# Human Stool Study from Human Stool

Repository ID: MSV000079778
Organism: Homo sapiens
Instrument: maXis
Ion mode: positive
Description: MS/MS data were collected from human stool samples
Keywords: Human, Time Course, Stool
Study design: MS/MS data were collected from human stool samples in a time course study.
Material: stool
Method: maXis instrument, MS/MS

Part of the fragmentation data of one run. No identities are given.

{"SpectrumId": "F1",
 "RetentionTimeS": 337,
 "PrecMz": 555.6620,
 "data": [[133.088,100],[144.079,63],[177.115,51],[166.093,33],[188.106,30],[221.141,26],[131.061,21],[138.036,21],[240.116,18],[232.129,18]]}

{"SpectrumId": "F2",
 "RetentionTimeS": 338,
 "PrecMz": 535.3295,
 "data": [[133.088,100],[102.070,53],[177.115,36],[124.083,26],[146.096,24],[144.081,17],[155.098,15],[111.077,12],[221.140,12],[166.090,11]]}

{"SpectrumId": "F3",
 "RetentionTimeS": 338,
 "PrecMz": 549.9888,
 "data": [[133.089,100],[177.114,73],[144.082,50],[166.091,26],[124.083,23],[146.095,19],[221.143,17],[218.104,16],[168.109,15],[175.097,14]]}

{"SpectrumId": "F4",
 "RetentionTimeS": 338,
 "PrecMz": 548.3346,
 "data": [[133.088,100],[144.080,51],[166.092,49],[124.083,48],[177.116,46],[102.070,32],[221.142,23],[155.102,21],[188.104,17],[175.099,17]]}

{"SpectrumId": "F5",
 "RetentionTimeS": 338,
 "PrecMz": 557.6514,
 "data": [[557.649,100],[133.088,94],[177.115,76],[144.079,65],[102.070,41],[124.084,32],[166.093,30],[555.636,28],[146.096,25],[555.313,19]]}

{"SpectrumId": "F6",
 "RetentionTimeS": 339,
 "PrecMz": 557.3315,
 "data": [[133.089,100],[177.115,67],[144.080,49],[102.070,29],[124.085,29],[221.142,24],[146.096,23],[437.245,20],[393.217,20],[555.644,16]]}

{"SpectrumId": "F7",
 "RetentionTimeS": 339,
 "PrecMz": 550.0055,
 "data": [[133.088,100],[177.115,54],[102.070,47],[146.098,24],[155.101,23],[124.084,17],[144.078,16],[166.092,11],[134.093,9],[117.095,8]]}

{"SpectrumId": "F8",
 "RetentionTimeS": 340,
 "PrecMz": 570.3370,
 "data": [[133.088,100],[166.094,83],[177.114,80],[144.080,78],[210.122,68],[555.313,43],[182.063,41],[160.051,35],[134.092,32],[510.297,31]]}

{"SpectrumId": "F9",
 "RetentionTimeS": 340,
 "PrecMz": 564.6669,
 "data": [[133.089,100],[177.116,84],[144.079,81],[166.093,54],[146.097,39],[188.111,35],[221.141,33],[155.104,31],[102.070,30],[124.085,30]]}

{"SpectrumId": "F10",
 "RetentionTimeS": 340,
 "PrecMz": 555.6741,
 "data": [[133.089,100],[177.115,74],[102.071,46],[144.078,41],[188.108,29],[146.096,28],[221.142,27],[124.083,21],[525.286,18],[155.101,17]]}

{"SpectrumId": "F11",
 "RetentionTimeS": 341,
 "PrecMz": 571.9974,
 "data": [[133.089,100],[571.991,73],[177.114,64],[144.078,43],[102.071,26],[221.137,24],[124.083,24],[569.988,22],[166.092,21],[155.103,20]]}

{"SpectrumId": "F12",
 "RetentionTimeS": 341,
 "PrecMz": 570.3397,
 "data": [[133.089,100],[177.115,78],[144.079,39],[166.093,31],[221.142,28],[102.070,18],[393.212,17],[481.261,16],[222.141,16],[124.082,16]]}

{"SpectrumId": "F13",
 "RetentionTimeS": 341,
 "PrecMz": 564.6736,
 "data": [[133.088,100],[177.114,54],[124.083,44],[102.070,41],[144.079,31],[155.100,25],[146.097,24],[221.142,15],[175.100,15],[166.092,14]]}

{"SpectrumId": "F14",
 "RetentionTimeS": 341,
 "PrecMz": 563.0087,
 "data": [[133.089,100],[177.114,42],[124.084,40],[102.070,32],[144.077,16],[146.095,16],[166.094,14],[111.076,10],[134.093,9],[178.117,8]]}

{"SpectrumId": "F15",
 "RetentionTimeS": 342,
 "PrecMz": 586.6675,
 "data": [[586.666,100],[584.665,49],[584.991,45],[133.089,38],[144.081,38],[166.093,37],[177.114,26],[188.105,17],[210.119,14],[221.141,13]]}

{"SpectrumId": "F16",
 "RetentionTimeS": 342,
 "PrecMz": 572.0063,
 "data": [[133.087,100],[177.114,97],[102.070,66],[221.141,34],[144.077,32],[570.317,29],[124.082,24],[437.237,22],[168.107,22],[188.102,19]]}

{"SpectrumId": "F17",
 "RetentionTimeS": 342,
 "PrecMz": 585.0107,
 "data": [[133.087,100],[177.114,89],[144.080,60],[188.106,43],[124.081,38],[166.092,38],[102.070,32],[265.167,27],[146.094,25],[137.061,21]]}

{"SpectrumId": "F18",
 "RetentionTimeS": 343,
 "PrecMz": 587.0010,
 "data": [[133.087,100],[586.999,81],[177.114,79],[144.079,71],[166.092,37],[102.070,34],[188.107,33],[481.261,30],[584.651,25],[584.997,22]]}

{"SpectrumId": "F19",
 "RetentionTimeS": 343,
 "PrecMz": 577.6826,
 "data": [[133.087,100],[177.114,35],[124.082,32],[102.069,27],[166.094,16],[155.102,16],[175.095,9],[221.143,9],[168.107,9],[146.097,9]]}

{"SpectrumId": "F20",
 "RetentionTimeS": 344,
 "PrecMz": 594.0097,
 "data": [[133.088,100],[177.114,78],[144.077,57],[166.090,52],[299.176,49],[300.185,49],[188.103,33],[470.262,30],[345.182,28],[221.136,28]]}

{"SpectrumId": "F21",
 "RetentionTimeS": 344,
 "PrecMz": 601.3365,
 "data": [[601.334,100],[133.087,66],[144.078,60],[166.090,43],[599.667,35],[599.338,32],[146.094,23],[177.111,23],[188.105,18],[182.058,13]]}

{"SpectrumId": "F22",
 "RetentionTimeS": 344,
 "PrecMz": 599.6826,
 "data": [[133.089,100],[144.079,75],[166.090,69],[177.112,67],[221.139,35],[102.069,25],[134.087,23],[210.118,23],[139.052,20],[199.121,20]]}

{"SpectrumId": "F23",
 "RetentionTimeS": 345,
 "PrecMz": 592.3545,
 "data": [[133.088,100],[300.185,74],[177.113,57],[124.083,55],[299.176,42],[221.139,42],[166.092,36],[345.181,28],[144.079,24],[155.102,23]]}

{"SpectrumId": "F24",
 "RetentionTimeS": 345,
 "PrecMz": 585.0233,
 "data": [[133.087,100],[177.111,78],[144.078,51],[168.107,39],[166.087,31],[102.068,28],[462.191,27],[525.295,23],[124.082,22],[159.100,21]]}

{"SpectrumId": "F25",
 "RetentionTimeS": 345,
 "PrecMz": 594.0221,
 "data": [[133.087,100],[102.069,64],[299.174,52],[470.264,47],[300.181,46],[177.112,45],[124.081,43],[221.133,25],[146.093,20],[137.066,18]]}

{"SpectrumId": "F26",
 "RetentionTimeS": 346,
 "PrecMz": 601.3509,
 "data": [[133.086,100],[177.113,75],[146.094,57],[166.090,36],[144.078,32],[102.069,27],[124.084,26],[525.288,25],[601.342,24],[155.100,20]]}

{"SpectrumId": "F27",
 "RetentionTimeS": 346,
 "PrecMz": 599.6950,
 "data": [[133.087,100],[177.112,71],[102.069,45],[144.077,39],[124.081,34],[146.095,34],[188.104,25],[155.099,20],[221.137,20],[210.117,16]]}

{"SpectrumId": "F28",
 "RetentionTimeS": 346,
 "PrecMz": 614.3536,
 "data": [[133.087,100],[144.077,50],[166.091,45],[188.103,36],[177.114,27],[174.075,25],[254.145,24],[178.118,20],[151.064,19],[210.113,19]]}

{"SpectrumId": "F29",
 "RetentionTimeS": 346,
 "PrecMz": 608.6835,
 "data": [[133.087,100],[177.113,92],[166.088,60],[144.079,51],[168.105,37],[146.094,35],[124.082,34],[102.067,34],[175.095,28],[221.134,28]]}

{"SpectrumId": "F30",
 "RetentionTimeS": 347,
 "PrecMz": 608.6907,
 "data": [[133.085,100],[102.067,54],[177.109,47],[180.101,26],[124.080,23],[155.099,23],[146.091,21],[166.087,14],[210.110,14],[144.075,13]]}
